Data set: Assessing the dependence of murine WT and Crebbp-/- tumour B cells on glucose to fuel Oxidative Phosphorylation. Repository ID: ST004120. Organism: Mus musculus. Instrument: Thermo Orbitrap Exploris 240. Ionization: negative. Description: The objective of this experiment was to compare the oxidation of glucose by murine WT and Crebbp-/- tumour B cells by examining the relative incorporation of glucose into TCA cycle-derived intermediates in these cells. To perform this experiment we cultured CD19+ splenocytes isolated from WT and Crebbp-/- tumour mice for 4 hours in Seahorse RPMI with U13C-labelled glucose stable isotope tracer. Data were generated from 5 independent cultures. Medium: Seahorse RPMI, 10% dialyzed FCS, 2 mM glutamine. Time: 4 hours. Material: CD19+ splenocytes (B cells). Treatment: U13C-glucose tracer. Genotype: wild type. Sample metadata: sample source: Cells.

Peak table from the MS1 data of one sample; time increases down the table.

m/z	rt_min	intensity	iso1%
146.051	8.20	6.3e4	-
737.258	8.20	5.3e4	-
261.073	8.20	5.1e4	-
695.206	8.20	4.9e4	-
484.104	8.20	4.6e4	-
717.188	8.20	4.4e4	-
130.023	8.20	4.2e4	-
216.088	8.20	3.7e4	-
266.940	8.20	3.3e4	-
151.040	8.20	3.3e4	-
249.023	8.20	3.0e4	-
320.011	8.22	6.2e5	6
103.999	8.22	3.1e5	-
548.151	8.22	2.3e5	28
293.099	8.22	1.3e5	-
590.204	8.22	7.8e4	-
147.043	8.22	7.2e4	-
383.084	8.22	6.5e4	-
522.062	8.22	5.9e4	-
265.148	8.22	5.8e4	-
321.010	8.22	5.0e4	-
539.085	8.22	4.5e4	-
204.051	8.22	4.1e4	-
425.136	8.22	4.0e4	-
528.080	8.22	4.0e4	-
689.187	8.22	3.9e4	-
186.041	8.22	3.7e4	-
76.031	8.22	3.1e4	-
191.020	8.23	6.1e5	-
214.049	8.23	4.5e5	6
202.003	8.23	1.6e5	-
165.058	8.23	1.0e5	-
570.133	8.23	3.7e4	-
398.987	8.23	3.6e4	-
326.125	8.23	3.5e4	-
186.026	8.25	8.3e4	-
401.960	8.25	4.4e4	-
561.067	8.25	3.5e4	-
498.147	8.25	3.3e4	-
183.971	8.26	3.5e5	-
192.911	8.26	2.2e5	-
273.883	8.26	1.5e5	-
350.860	8.26	1.3e5	-
201.981	8.26	1.1e5	-
196.903	8.26	1.0e5	-
307.115	8.26	7.0e4	-
241.996	8.26	6.1e4	-
137.987	8.26	3.2e4	-
232.925	8.28	1.3e5	-
357.071	8.28	8.9e4	-
267.072	8.28	8.2e4	-
329.112	8.28	6.5e4	-
273.992	8.28	6.0e4	-
278.001	8.28	3.7e4	-
223.994	8.28	3.4e4	-
540.200	8.28	3.0e4	-
351.094	8.30	1.1e5	-
250.037	8.30	6.2e4	-
174.955	8.30	5.6e4	-
298.914	8.30	4.4e4	-
313.931	8.30	4.2e4	-
154.947	8.31	1.3e5	-
377.142	8.31	9.0e4	-
122.968	8.31	5.9e4	-
355.098	8.31	4.2e4	-
156.943	8.31	3.9e4	-
512.153	8.31	3.5e4	-
272.019	8.31	3.5e4	-
343.064	8.31	3.2e4	-
268.071	8.31	3.0e4	-
301.065	8.33	2.5e5	14
349.120	8.33	1.1e5	-
180.952	8.33	3.5e4	-
323.047	8.34	5.1e4	-
280.036	8.34	4.6e4	-
83.025	8.34	3.2e4	-
534.135	8.34	3.0e4	-
244.059	8.36	6.1e5	7
182.059	8.36	4.2e5	5
78.959	8.36	1.6e5	-
548.166	8.36	5.8e4	-
122.985	8.36	3.5e4	-
337.078	8.37	2.3e5	-
359.060	8.37	3.9e4	-
526.184	8.39	8.6e4	-
492.098	8.39	5.5e4	-
631.200	8.39	4.7e4	-
653.182	8.39	3.4e4	-
315.096	8.40	2.9e5	17
132.034	8.40	1.7e5	16
448.134	8.40	1.3e5	-
470.116	8.40	1.1e5	-
681.204	8.40	9.2e4	31
393.074	8.40	5.5e4	-
132.033	8.42	2.2e5	12
132.027	8.42	1.5e5	-
625.136	8.42	1.0e5	25
132.035	8.42	5.2e4	-
458.043	8.42	4.9e4	-
310.035	8.42	4.7e4	-
659.222	8.42	4.5e4	-
163.015	8.42	4.4e4	-
156.030	8.42	4.2e4	-
313.981	8.42	3.4e4	-
155.016	8.42	3.3e4	-
619.118	8.42	3.2e4	-
115.004	8.44	5.4e5	6
442.069	8.44	4.2e5	20
114.020	8.44	2.0e5	-
436.052	8.44	1.9e5	18
303.024	8.44	1.9e5	16
458.034	8.44	1.0e5	23
265.068	8.44	9.6e4	-
236.004	8.44	9.1e4	-
653.158	8.44	7.4e4	-
420.074	8.44	6.4e4	-
669.122	8.44	5.8e4	-
289.026	8.44	5.1e4	-
480.016	8.44	4.9e4	-
464.039	8.44	4.6e4	-
514.102	8.44	4.2e4	-
88.988	8.44	4.1e4	-
647.140	8.44	4.0e4	-
836.223	8.44	4.0e4	-
463.077	8.44	3.7e4	-
160.062	8.44	3.6e4	-
391.023	8.44	3.4e4	-
325.006	8.44	3.3e4	-
231.955	8.45	6.1e5	-
143.976	8.45	2.2e5	-
320.987	8.45	7.8e4	-
169.986	8.45	6.8e4	-
100.934	8.45	6.8e4	-
675.140	8.45	5.4e4	-
613.053	8.45	3.0e4	-
96.960	8.45	3.0e4	-
309.032	8.47	3.1e5	-
498.137	8.47	2.8e5	23
303.015	8.47	1.4e5	12
554.206	8.47	1.1e5	22
133.027	8.47	9.5e4	-
464.051	8.47	9.0e4	-
290.060	8.47	8.8e4	-
309.019	8.47	8.4e4	-
251.989	8.47	7.2e4	-
709.226	8.47	6.0e4	-
597.089	8.47	4.9e4	-
442.057	8.47	4.8e4	-
498.125	8.47	4.7e4	-
94.030	8.47	4.3e4	-
407.008	8.47	3.7e4	-
490.983	8.47	3.4e4	-
235.008	8.47	3.0e4	-
154.012	8.48	4.1e5	-
187.988	8.48	1.8e5	-
520.119	8.48	1.6e5	24
331.014	8.48	9.6e4	-
172.010	8.48	8.3e4	-
324.997	8.48	8.2e4	-
409.969	8.48	5.4e4	-
483.078	8.48	5.0e4	-
461.096	8.48	4.6e4	-
525.069	8.48	4.3e4	-
313.004	8.48	3.6e4	-
139.040	8.48	3.1e4	-
576.188	8.50	4.8e4	-
321.074	8.50	4.6e4	-
542.101	8.50	3.7e4	-
395.930	8.50	3.4e4	-
305.995	8.51	3.4e5	-
194.005	8.51	2.4e5	-
383.973	8.51	2.0e5	19
181.014	8.51	4.7e4	-
212.003	8.51	3.9e4	-
491.918	8.51	3.6e4	-
365.100	8.53	2.7e5	15
334.126	8.53	1.6e5	17
343.056	8.53	1.0e5	-
259.976	8.53	8.9e4	-
227.980	8.53	7.9e4	-
293.952	8.53	4.0e4	-
209.979	8.53	3.1e4	-
421.058	8.53	3.0e4	-
116.929	8.54	3.6e5	-
80.917	8.54	4.2e4	-
173.009	8.54	3.4e4	-
95.980	8.59	2.6e5	-
235.954	8.59	1.6e5	-
210.932	8.61	7.7e4	-
364.985	8.61	4.5e4	-
104.035	8.61	3.1e4	-
436.858	8.61	3.0e4	-
117.929	8.62	3.4e5	-
192.911	8.62	2.7e5	-
273.883	8.62	2.3e5	-
350.860	8.62	2.0e5	24
114.934	8.62	1.4e5	-
196.903	8.62	1.0e5	-
196.905	8.62	7.5e4	-
274.880	8.62	7.0e4	-
